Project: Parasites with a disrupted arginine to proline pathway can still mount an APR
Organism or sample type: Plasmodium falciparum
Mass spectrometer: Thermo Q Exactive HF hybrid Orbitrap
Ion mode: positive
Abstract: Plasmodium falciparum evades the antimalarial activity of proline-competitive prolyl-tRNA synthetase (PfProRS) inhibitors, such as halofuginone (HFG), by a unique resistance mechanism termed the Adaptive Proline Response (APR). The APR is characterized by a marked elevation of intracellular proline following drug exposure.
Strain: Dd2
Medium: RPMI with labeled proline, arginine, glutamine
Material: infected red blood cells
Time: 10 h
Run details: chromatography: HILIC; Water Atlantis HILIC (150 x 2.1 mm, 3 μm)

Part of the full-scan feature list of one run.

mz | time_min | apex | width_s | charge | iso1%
151.096 | 4.05 | 1.1e6 | 3 | - | -
197.173 | 4.05 | 3.6e5 | 5 | - | -
102.128 | 4.06 | 4.2e5 | 7 | - | -
118.065 | 4.07 | 4.9e5 | 1 | - | -
118.065 | 4.09 | 5.2e5 | 2 | - | -
100.075 | 4.09 | 2.7e6 | 6 | - | -
114.091 | 4.09 | 1.7e6 | 2 | - | -
250.987 | 4.10 | 1.4e6 | 5 | - | -
195.087 | 4.10 | 7.8e5 | 19 | - | -
194.067 | 4.10 | 6.7e5 | 6 | - | -
141.000 | 4.10 | 4.6e5 | 3 | - | -
158.027 | 4.11 | 1.2e6 | 3 | - | -
118.065 | 4.13 | 5.0e5 | 3 | - | -
114.091 | 4.14 | 1.4e6 | 2 | - | -
279.092 | 4.14 | 1.1e6 | 39 | 1 | 21
250.987 | 4.14 | 1.4e6 | 3 | - | -
265.003 | 4.14 | 6.3e5 | 62 | - | -
151.096 | 4.15 | 9.2e5 | 2 | - | -
100.075 | 4.16 | 2.7e6 | 3 | - | -
114.091 | 4.16 | 1.1e6 | 7 | - | -
194.067 | 4.16 | 6.6e5 | 5 | - | -
151.096 | 4.17 | 7.6e5 | 3 | - | -
250.987 | 4.17 | 1.3e6 | 2 | - | -
118.065 | 4.17 | 5.4e5 | 2 | - | -
158.027 | 4.18 | 1.3e6 | 2 | - | -
158.027 | 4.20 | 9.8e5 | 2 | - | -
102.128 | 4.20 | 3.8e5 | 3 | - | -
130.159 | 4.21 | 4.5e5 | 12 | - | -
664.196 | 4.21 | 6.8e5 | 5 | 1 | 44
177.043 | 4.21 | 4.8e5 | 22 | - | -
717.199 | 4.21 | 3.8e5 | 4 | 1 | 38
141.000 | 4.23 | 5.3e5 | 4 | - | -
158.027 | 4.24 | 1.4e6 | 4 | - | -
125.090 | 4.24 | 9.9e5 | 1 | - | -
118.065 | 4.24 | 5.7e5 | 3 | - | -
187.225 | 4.24 | 2.3e6 | 1 | - | -
118.065 | 4.25 | 4.8e5 | 2 | - | -
100.075 | 4.25 | 2.5e6 | 1 | - | -
671.158 | 4.25 | 1.1e6 | 7 | 1 | 41
130.159 | 4.26 | 5.3e5 | 2 | - | -
141.000 | 4.26 | 4.1e5 | 1 | - | -
187.225 | 4.27 | 2.6e6 | 2 | - | -
139.050 | 4.27 | 3.9e5 | 9 | 1 | 8
197.173 | 4.27 | 3.7e5 | 5 | - | -
100.075 | 4.27 | 2.7e6 | 2 | - | -
618.154 | 4.27 | 2.4e6 | 7 | 1 | 38
654.131 | 4.28 | 1.9e6 | 6 | 1 | 37
673.154 | 4.28 | 3.6e5 | 6 | - | -
130.159 | 4.29 | 6.4e5 | 2 | - | -
118.065 | 4.29 | 5.5e5 | 1 | - | -
664.160 | 4.29 | 1.7e6 | 5 | 1 | 42
250.987 | 4.29 | 1.1e6 | 2 | - | -
717.162 | 4.29 | 1.0e6 | 5 | 1 | 41
700.136 | 4.29 | 6.8e5 | 5 | 1 | 41
177.043 | 4.29 | 5.2e5 | 2 | - | -
100.075 | 4.31 | 2.7e6 | 2 | - | -
141.000 | 4.31 | 5.5e5 | 3 | - | -
250.987 | 4.32 | 1.1e6 | 1 | - | -
100.075 | 4.32 | 2.4e6 | 2 | - | -
118.065 | 4.32 | 6.1e5 | 2 | - | -
130.159 | 4.32 | 8.2e5 | 3 | - | -
250.987 | 4.33 | 1.3e6 | 6 | - | -
177.043 | 4.33 | 5.8e5 | 3 | - | -
130.159 | 4.35 | 7.7e5 | 1 | - | -
141.000 | 4.35 | 5.9e5 | 3 | - | -
187.225 | 4.36 | 3.4e6 | 7 | - | -
177.043 | 4.36 | 5.7e5 | 2 | - | -
288.289 | 4.36 | 9.9e5 | 6 | - | -
130.159 | 4.36 | 9.3e5 | 2 | - | -
686.156 | 4.38 | 4.8e5 | 4 | 1 | 36
703.183 | 4.39 | 2.1e6 | 4 | 1 | 39
130.159 | 4.40 | 1.2e6 | 1 | - | -
652.187 | 4.40 | 3.7e5 | 4 | - | -
118.065 | 4.40 | 7.2e5 | 2 | - | -
684.141 | 4.41 | 4.0e5 | 6 | 1 | 48
648.165 | 4.42 | 4.5e5 | 7 | 1 | 47
118.065 | 4.43 | 7.6e5 | 2 | - | -
141.000 | 4.43 | 7.3e5 | 4 | - | -
195.122 | 4.43 | 2.3e6 | 9 | 1 | 10
298.096 | 4.43 | 3.5e6 | 7 | - | -
250.987 | 4.43 | 1.1e6 | 1 | - | -
158.027 | 4.44 | 2.4e6 | 2 | - | -
299.099 | 4.46 | 4.1e5 | 7 | - | -
314.091 | 4.46 | 2.2e6 | 7 | 1 | 11
250.987 | 4.46 | 1.1e6 | 4 | - | -
136.061 | 4.46 | 4.1e5 | 7 | - | -
158.027 | 4.46 | 2.1e6 | 1 | - | -
118.065 | 4.48 | 8.6e5 | 4 | - | -
216.085 | 4.49 | 1.1e6 | 18 | - | -
141.000 | 4.49 | 8.4e5 | 4 | - | -
118.065 | 4.50 | 9.1e5 | 2 | - | -
100.075 | 4.50 | 2.8e6 | 3 | - | -
114.091 | 4.50 | 4.7e5 | 2 | - | -
288.289 | 4.51 | 2.9e6 | 6 | - | -
141.000 | 4.51 | 7.2e5 | 1 | - | -
130.159 | 4.52 | 1.7e6 | 7 | - | -
216.085 | 4.52 | 1.1e6 | 2 | - | -
114.091 | 4.53 | 4.3e5 | 3 | - | -
118.065 | 4.54 | 8.9e5 | 1 | - | -
250.987 | 4.55 | 1.0e6 | 2 | - | -
125.090 | 4.55 | 8.2e5 | 1 | - | -
118.065 | 4.55 | 8.7e5 | 2 | - | -
197.173 | 4.55 | 3.9e5 | 48 | - | -
141.000 | 4.56 | 8.1e5 | 2 | - | -
118.065 | 4.56 | 9.6e5 | 1 | - | -
250.987 | 4.57 | 9.3e5 | 1 | - | -
130.159 | 4.57 | 2.2e6 | 3 | - | -
186.216 | 4.57 | 3.7e5 | 2 | - | -
250.987 | 4.58 | 1.0e6 | 2 | - | -
102.128 | 4.58 | 3.6e5 | 4 | - | -
125.090 | 4.59 | 8.5e5 | 3 | - | -
118.065 | 4.60 | 1.0e6 | 6 | - | -
125.090 | 4.60 | 9.0e5 | 1 | - | -
202.216 | 4.60 | 7.5e5 | 13 | - | -
100.075 | 4.60 | 2.7e6 | 2 | - | -
114.091 | 4.60 | 4.0e5 | 19 | - | -
216.085 | 4.60 | 1.3e6 | 2 | - | -
141.000 | 4.60 | 9.2e5 | 2 | - | -
100.075 | 4.61 | 2.5e6 | 2 | - | -
130.159 | 4.62 | 2.5e6 | 3 | - | -
158.027 | 4.63 | 2.7e6 | 2 | - | -
141.000 | 4.63 | 9.2e5 | 4 | - | -
158.027 | 4.64 | 3.1e6 | 4 | - | -
196.169 | 4.66 | 2.7e6 | 13 | - | -
186.217 | 4.66 | 5.0e5 | 7 | - | -
550.628 | 4.66 | 4.7e5 | 3 | 1 | 36
100.075 | 4.67 | 2.6e6 | 4 | - | -
202.216 | 4.68 | 1.0e6 | 4 | - | -
250.987 | 4.68 | 8.8e5 | 6 | 1 | 4
141.000 | 4.70 | 1.1e6 | 2 | - | -
100.075 | 4.71 | 2.5e6 | 3 | - | -
118.065 | 4.71 | 1.1e6 | 7 | - | -
158.027 | 4.72 | 3.0e6 | 4 | - | -
601.518 | 4.73 | 3.2e6 | 3 | 1 | 43
599.502 | 4.73 | 1.1e6 | 4 | 1 | 44
139.050 | 4.73 | 7.7e5 | 6 | 1 | 10
313.273 | 4.74 | 1.1e6 | 9 | 1 | 23
250.987 | 4.74 | 9.2e5 | 22 | - | -
225.098 | 4.74 | 7.2e5 | 9 | - | -
573.486 | 4.74 | 5.1e5 | 3 | 1 | 35
339.288 | 4.74 | 3.8e5 | 5 | 1 | 21
186.216 | 4.74 | 7.3e5 | 6 | - | -
575.502 | 4.76 | 1.4e6 | 5 | 1 | 48
216.085 | 4.77 | 1.7e6 | 3 | - | -
188.228 | 4.77 | 6.3e5 | 1 | - | -
326.377 | 4.79 | 6.4e5 | 3 | 1 | 22
125.090 | 4.79 | 5.8e5 | 15 | - | -
577.518 | 4.80 | 1.4e6 | 6 | 1 | 41
186.225 | 4.80 | 9.9e5 | 3 | 1 | 9
298.346 | 4.80 | 1.1e6 | 2 | 1 | 22
360.361 | 4.80 | 6.4e5 | 2 | 1 | 22
118.065 | 4.81 | 1.1e6 | 3 | - | -
186.216 | 4.81 | 8.5e5 | 5 | - | -
144.982 | 4.81 | 5.9e5 | 15 | - | -
100.075 | 4.82 | 2.6e6 | 6 | - | -
270.315 | 4.84 | 5.5e5 | 2 | 1 | 25
100.075 | 4.85 | 2.4e6 | 1 | - | -
186.213 | 4.85 | 3.5e5 | 1 | - | -
330.299 | 4.85 | 2.2e6 | 8 | 1 | 20
358.330 | 4.85 | 8.0e5 | 5 | - | -
306.315 | 4.85 | 4.8e5 | 2 | 1 | 22
131.162 | 4.85 | 4.8e5 | 6 | - | -
316.284 | 4.85 | 4.6e5 | 10 | 1 | 20
100.075 | 4.86 | 2.2e6 | 1 | - | -
286.273 | 4.86 | 6.7e5 | 7 | 1 | 20
332.315 | 4.86 | 4.6e5 | 6 | - | -
202.216 | 4.86 | 2.5e6 | 7 | 1 | 12
100.075 | 4.88 | 2.6e6 | 2 | - | -
118.065 | 4.88 | 9.8e5 | 2 | - | -
187.219 | 4.88 | 6.3e5 | 2 | - | -
158.027 | 4.88 | 3.0e6 | 2 | - | -
216.085 | 4.88 | 1.4e6 | 17 | - | -
141.000 | 4.88 | 1.0e6 | 3 | - | -
278.283 | 4.88 | 3.9e5 | 3 | - | -
300.289 | 4.89 | 3.5e6 | 2 | 1 | 17
196.169 | 4.89 | 2.6e6 | 5 | - | -
158.027 | 4.89 | 2.3e6 | 5 | - | -
368.424 | 4.89 | 1.5e6 | 2 | 1 | 22
272.294 | 4.89 | 8.8e5 | 8 | - | -
239.148 | 4.89 | 1.1e6 | 9 | 1 | 15
168.065 | 4.89 | 5.8e5 | 3 | - | -
228.268 | 4.89 | 5.3e5 | 5 | 1 | 16
187.219 | 4.90 | 7.5e5 | 2 | 1 | 15
242.284 | 4.90 | 1.4e6 | 2 | - | -
200.237 | 4.90 | 5.9e5 | 2 | 1 | 18
118.065 | 4.91 | 9.7e5 | 2 | - | -
146.980 | 4.91 | 3.8e5 | 17 | - | -
196.169 | 4.91 | 2.5e6 | 2 | - | -
144.982 | 4.91 | 8.9e5 | 5 | - | -
188.229 | 4.92 | 5.5e5 | 1 | - | -
244.263 | 4.92 | 3.1e6 | 4 | 1 | 16
242.284 | 4.92 | 1.7e6 | 2 | - | -
304.284 | 4.92 | 8.9e5 | 8 | - | -
164.056 | 4.92 | 7.9e5 | 4 | - | -
200.237 | 4.92 | 6.8e5 | 2 | 1 | 16
499.056 | 4.92 | 7.8e5 | 27 | - | -
230.193 | 4.92 | 4.8e5 | 2 | 1 | 19
497.059 | 4.93 | 6.7e5 | 27 | - | -
100.075 | 4.93 | 2.4e6 | 2 | - | -
118.065 | 4.93 | 8.9e5 | 3 | - | -
168.065 | 4.94 | 9.0e5 | 4 | 1 | 11
150.055 | 4.94 | 5.9e5 | 4 | - | -
187.144 | 4.94 | 5.9e5 | 12 | 1 | 12
72.071 | 4.94 | 3.7e5 | 9 | - | -
164.056 | 4.95 | 7.6e5 | 3 | - | -
141.000 | 4.95 | 7.2e5 | 1 | - | -
290.296 | 4.95 | 6.3e5 | 9 | - | -
118.065 | 4.96 | 8.0e5 | 2 | - | -
137.046 | 4.96 | 3.5e6 | 1 | - | -
158.027 | 4.97 | 2.4e6 | 2 | - | -
118.065 | 4.97 | 8.8e5 | 2 | - | -
141.000 | 4.97 | 8.3e5 | 2 | - | -
146.980 | 4.97 | 6.7e5 | 5 | - | -
138.049 | 4.97 | 5.5e5 | 1 | - | -
131.162 | 4.98 | 1.8e6 | 3 | 1 | 4
165.113 | 4.98 | 4.0e5 | 3 | - | -
144.982 | 4.99 | 1.3e6 | 5 | 1 | 4
187.225 | 4.99 | 1.5e6 | 1 | - | -
158.096 | 4.99 | 4.2e5 | 3 | 1 | 12
118.065 | 5.01 | 8.5e5 | 4 | - | -
141.000 | 5.01 | 7.8e5 | 3 | - | -
165.113 | 5.01 | 6.8e5 | 2 | - | -
138.043 | 5.02 | 5.3e5 | 3 | - | -
147.040 | 5.03 | 3.7e5 | 1 | - | -
177.043 | 5.05 | 7.2e5 | 17 | - | -
138.043 | 5.05 | 5.1e5 | 2 | 1 | 6
283.049 | 5.05 | 4.0e5 | 28 | - | -
158.027 | 5.06 | 2.0e6 | 1 | - | -
141.000 | 5.06 | 7.1e5 | 8 | - | -
288.289 | 5.06 | 2.5e6 | 4 | - | -
444.056 | 5.06 | 1.1e6 | 28 | - | -
713.065 | 5.06 | 1.1e6 | 27 | - | -
177.043 | 5.06 | 6.5e5 | 1 | - | -
391.052 | 5.06 | 4.7e5 | 28 | - | -
711.068 | 5.07 | 8.8e5 | 22 | - | -
448.050 | 5.07 | 7.9e5 | 29 | - | -
118.065 | 5.07 | 7.1e5 | 1 | - | -
501.053 | 5.07 | 5.6e5 | 29 | - | -
102.128 | 5.07 | 5.2e5 | 10 | 1 | 8
393.049 | 5.07 | 4.9e5 | 28 | - | -
717.059 | 5.07 | 4.7e5 | 23 | 1 | 9
442.058 | 5.07 | 4.1e5 | 27 | - | -
124.087 | 5.08 | 3.6e6 | 2 | - | -
108.081 | 5.08 | 3.7e5 | 11 | - | -
143.118 | 5.10 | 7.9e5 | 4 | - | -
177.043 | 5.12 | 6.6e5 | 2 | - | -
100.075 | 5.13 | 2.1e6 | 2 | - | -
158.027 | 5.13 | 1.8e6 | 2 | - | -
143.118 | 5.13 | 9.2e5 | 6 | - | -
336.052 | 5.14 | 1.0e6 | 22 | - | -
179.040 | 5.14 | 7.3e5 | 23 | - | -
100.075 | 5.15 | 2.0e6 | 1 | - | -
446.053 | 5.15 | 1.2e6 | 27 | - | -
165.113 | 5.15 | 9.3e5 | 9 | - | -
158.027 | 5.15 | 1.6e6 | 3 | - | -
118.065 | 5.15 | 6.4e5 | 4 | - | -
100.075 | 5.15 | 1.9e6 | 1 | - | -
130.159 | 5.15 | 3.8e5 | 4 | - | -
179.040 | 5.17 | 7.1e5 | 1 | - | -
338.049 | 5.17 | 1.9e6 | 21 | - | -
340.046 | 5.17 | 1.6e6 | 21 | - | -
122.096 | 5.17 | 7.3e5 | 6 | - | -
177.043 | 5.17 | 6.9e5 | 4 | - | -
342.043 | 5.17 | 6.6e5 | 22 | - | -
285.046 | 5.17 | 6.3e5 | 29 | - | -
287.043 | 5.17 | 4.2e5 | 29 | - | -
715.062 | 5.18 | 8.4e5 | 29 | - | -
709.071 | 5.18 | 4.8e5 | 27 | - | -
179.040 | 5.19 | 7.0e5 | 3 | - | -
742.537 | 5.19 | 3.9e5 | 3 | 1 | 44
100.075 | 5.20 | 1.9e6 | 2 | - | -
716.521 | 5.21 | 3.5e5 | 3 | 1 | 44
718.536 | 5.21 | 8.1e5 | 3 | 1 | 39
720.552 | 5.21 | 5.8e5 | 3 | 1 | 39
141.000 | 5.21 | 5.7e5 | 5 | - | -
692.520 | 5.22 | 1.4e6 | 3 | 1 | 38
690.505 | 5.22 | 7.0e5 | 3 | 1 | 41
118.065 | 5.22 | 6.3e5 | 4 | - | -
101.071 | 5.22 | 3.7e5 | 16 | - | -
651.533 | 5.23 | 6.7e5 | 4 | 1 | 50
625.517 | 5.23 | 2.8e6 | 3 | 1 | 46
623.501 | 5.23 | 1.1e6 | 3 | 1 | 42
797.530 | 5.23 | 3.8e5 | 3 | 1 | 31
774.534 | 5.23 | 5.4e5 | 3 | - | -
790.557 | 5.24 | 2.8e6 | 3 | 1 | 44
339.288 | 5.24 | 2.3e6 | 3 | 1 | 24
764.541 | 5.24 | 2.0e6 | 3 | 1 | 42
591.534 | 5.24 | 1.7e6 | 3 | 1 | 38
788.541 | 5.24 | 1.4e6 | 3 | 1 | 47
597.487 | 5.24 | 1.3e6 | 3 | 1 | 45
173.021 | 5.24 | 9.3e5 | 2 | - | -
337.273 | 5.24 | 7.2e5 | 3 | 1 | 24
777.563 | 5.24 | 5.9e5 | 3 | 1 | 50
313.273 | 5.24 | 5.7e5 | 3 | 1 | 19
653.549 | 5.24 | 5.2e5 | 4 | 1 | 62
762.525 | 5.24 | 4.9e5 | 3 | 1 | 50
629.550 | 5.24 | 4.4e5 | 3 | 1 | 54
573.486 | 5.25 | 2.4e6 | 3 | 1 | 39
627.533 | 5.25 | 2.0e6 | 4 | 1 | 45
775.546 | 5.25 | 2.0e6 | 3 | 1 | 45
749.530 | 5.25 | 1.9e6 | 3 | 1 | 48
549.487 | 5.25 | 1.5e6 | 3 | 1 | 38
773.531 | 5.25 | 1.2e6 | 3 | - | -
589.518 | 5.25 | 1.2e6 | 3 | 1 | 47
794.589 | 5.25 | 1.0e6 | 3 | 1 | 44
563.502 | 5.25 | 9.1e5 | 3 | 1 | 47
467.372 | 5.25 | 8.9e5 | 2 | 1 | 29
747.515 | 5.25 | 8.7e5 | 3 | 1 | 43
771.514 | 5.25 | 8.6e5 | 3 | 1 | 53
98.984 | 5.25 | 6.3e5 | 2 | - | -
261.036 | 5.25 | 5.6e5 | 2 | - | -
629.489 | 5.25 | 3.8e5 | 2 | 1 | 47
587.502 | 5.25 | 3.5e5 | 3 | 1 | 38
137.046 | 5.25 | 1.6e6 | 1 | - | -
493.388 | 5.25 | 9.9e5 | 3 | 1 | 29
268.103 | 5.25 | 7.9e5 | 8 | - | -
449.148 | 5.25 | 4.1e5 | 2 | 1 | 28
74.096 | 5.26 | 3.6e5 | 4 | - | -
196.169 | 5.27 | 2.2e6 | 4 | - | -
158.027 | 5.27 | 1.8e6 | 5 | - | -
141.000 | 5.27 | 6.3e5 | 1 | - | -
198.185 | 5.27 | 3.3e6 | 2 | - | -
216.085 | 5.28 | 9.8e5 | 13 | - | -
669.179 | 5.29 | 3.6e5 | 18 | - | -
137.046 | 5.29 | 2.1e6 | 4 | - | -
186.221 | 5.29 | 1.4e6 | 5 | - | -
616.175 | 5.29 | 9.4e5 | 23 | 1 | 39
250.987 | 5.29 | 9.0e5 | 3 | - | -
300.201 | 5.29 | 5.7e5 | 5 | 1 | 13
283.174 | 5.29 | 4.4e5 | 6 | - | -
463.319 | 5.29 | 4.1e5 | 3 | 1 | 23
118.065 | 5.30 | 7.8e5 | 4 | - | -
100.075 | 5.31 | 2.5e6 | 4 | - | -
158.027 | 5.31 | 2.2e6 | 2 | - | -
100.075 | 5.32 | 2.7e6 | 1 | - | -
196.169 | 5.32 | 2.6e6 | 1 | - | -
250.987 | 5.32 | 1.0e6 | 1 | - | -
137.046 | 5.33 | 1.8e6 | 1 | - | -
186.221 | 5.33 | 1.3e6 | 1 | - | -
158.027 | 5.34 | 2.0e6 | 4 | - | -
100.075 | 5.34 | 2.7e6 | 1 | - | -
137.046 | 5.35 | 1.7e6 | 4 | - | -
186.221 | 5.35 | 1.3e6 | 2 | - | -
269.976 | 5.35 | 4.3e5 | 12 | - | -
250.987 | 5.36 | 1.1e6 | 3 | - | -
216.085 | 5.36 | 1.0e6 | 2 | - | -
197.173 | 5.36 | 3.7e5 | 13 | - | -
186.221 | 5.38 | 1.1e6 | 11 | - | -
100.075 | 5.39 | 3.0e6 | 2 | - | -
196.169 | 5.39 | 2.9e6 | 4 | - | -
250.987 | 5.39 | 1.3e6 | 2 | - | -
279.092 | 5.39 | 1.1e6 | 34 | - | -
158.027 | 5.39 | 2.0e6 | 2 | - | -
80.948 | 5.40 | 4.0e5 | 15 | - | -
118.065 | 5.41 | 8.7e5 | 11 | - | -
527.402 | 5.41 | 4.3e5 | 3 | 2 | 54
100.075 | 5.42 | 2.8e6 | 1 | - | -
158.027 | 5.43 | 2.1e6 | 2 | - | -
250.987 | 5.43 | 1.4e6 | 3 | - | -
137.046 | 5.43 | 1.1e6 | 1 | - | -
339.288 | 5.44 | 3.7e5 | 4 | 1 | 27
158.027 | 5.46 | 2.0e6 | 3 | - | -
228.107 | 5.46 | 3.9e5 | 8 | 1 | 11
100.075 | 5.47 | 2.9e6 | 5 | - | -
250.987 | 5.47 | 1.7e6 | 2 | - | -
513.318 | 5.48 | 5.2e5 | 3 | 1 | 28
495.307 | 5.49 | 4.4e5 | 3 | 1 | 28
163.133 | 5.49 | 4.0e5 | 27 | - | -
124.087 | 5.50 | 3.5e6 | 3 | - | -
195.087 | 5.50 | 5.9e5 | 26 | - | -
196.169 | 5.50 | 3.0e6 | 9 | - | -
100.075 | 5.50 | 2.9e6 | 2 | - | -
250.987 | 5.50 | 1.9e6 | 3 | 1 | 3
284.098 | 5.50 | 1.3e6 | 5 | 1 | 10
172.133 | 5.50 | 9.1e5 | 16 | 1 | 10
265.003 | 5.50 | 4.6e5 | 14 | - | -
296.045 | 5.50 | 4.0e5 | 5 | - | -
158.027 | 5.51 | 2.2e6 | 3 | 1 | 7
216.085 | 5.51 | 1.1e6 | 12 | - | -
118.065 | 5.51 | 8.9e5 | 4 | - | -
141.000 | 5.52 | 7.9e5 | 18 | - | -
197.173 | 5.52 | 4.2e5 | 11 | - | -
236.114 | 5.52 | 3.8e5 | 52 | - | -
100.075 | 5.53 | 3.0e6 | 2 | - | -
74.096 | 5.53 | 8.5e5 | 23 | - | -
100.075 | 5.54 | 3.0e6 | 1 | - | -
152.056 | 5.54 | 2.7e6 | 3 | - | -
776.556 | 5.55 | 2.6e6 | 3 | 1 | 50
774.540 | 5.55 | 9.6e5 | 3 | 1 | 51
172.133 | 5.56 | 6.7e5 | 2 | - | -
102.128 | 5.56 | 3.7e5 | 2 | - | -
118.065 | 5.57 | 8.4e5 | 2 | - | -
778.572 | 5.58 | 3.4e6 | 4 | 1 | 49
196.169 | 5.58 | 3.2e6 | 12 | 1 | 13
749.528 | 5.58 | 7.9e5 | 3 | - | -
163.133 | 5.58 | 3.9e5 | 6 | - | -
204.086 | 5.58 | 3.6e5 | 10 | - | -
216.085 | 5.59 | 1.1e6 | 14 | - | -
141.000 | 5.59 | 7.9e5 | 2 | - | -
748.525 | 5.59 | 1.8e6 | 3 | - | -
